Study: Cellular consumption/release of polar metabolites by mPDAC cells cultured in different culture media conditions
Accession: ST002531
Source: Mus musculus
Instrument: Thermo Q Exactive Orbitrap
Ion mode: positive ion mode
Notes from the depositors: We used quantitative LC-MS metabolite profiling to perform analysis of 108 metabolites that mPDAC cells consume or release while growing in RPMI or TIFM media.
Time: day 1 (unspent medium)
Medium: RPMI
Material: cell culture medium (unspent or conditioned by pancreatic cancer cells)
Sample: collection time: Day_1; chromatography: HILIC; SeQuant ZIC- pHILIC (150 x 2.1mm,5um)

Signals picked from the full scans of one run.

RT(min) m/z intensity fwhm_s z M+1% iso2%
6.20 98.817 1.1e5 12 - - -
6.20 86.420 1.1e5 17 - - -
6.20 352.321 1.0e5 24 - - -
6.20 86.032 9.9e4 5 - - -
6.20 75.805 9.8e4 7 - - -
6.20 85.203 9.4e4 6 - - -
6.20 102.385 9.1e4 7 - - -
6.20 85.178 8.2e4 11 - - -
6.22 313.176 3.4e5 51 - - -
6.22 261.044 2.0e5 10 - - -
6.22 152.074 1.8e5 8 - - -
6.22 212.128 1.6e5 18 - - -
6.22 196.081 1.3e5 20 - - -
6.22 98.819 1.2e5 11 - - -
6.22 74.221 1.0e5 15 - - -
6.22 85.261 9.4e4 19 - - -
6.24 214.100 3.4e5 18 - - -
6.24 344.194 2.2e5 17 - - -
6.24 203.103 2.1e5 8 - - -
6.24 303.149 1.7e5 5 - - -
6.26 237.137 4.2e5 19 - - -
6.26 164.092 1.8e5 19 - - -
6.26 647.459 1.6e5 36 - - -
6.26 224.125 1.5e5 8 - - -
6.26 210.088 1.5e5 20 - - -
6.26 586.853 1.1e5 5 - - -
6.28 193.134 3.2e5 81 - - -
6.28 144.150 1.1e5 7 - - -
6.28 246.170 1.1e5 8 - - -
6.30 310.311 2.1e5 20 - - -
6.30 213.160 8.2e4 10 - - -
6.30 192.945 7.7e4 10 - - -
6.30 85.211 6.5e4 10 - - -
6.30 256.175 5.5e4 11 - - -
6.32 139.018 1.2e5 17 - - -
6.32 211.170 9.9e4 10 - - -
6.32 372.120 9.5e4 12 - - -
6.32 170.118 8.9e4 8 - - -
6.32 142.123 6.2e4 7 - - -
6.32 401.248 5.4e4 7 - - -
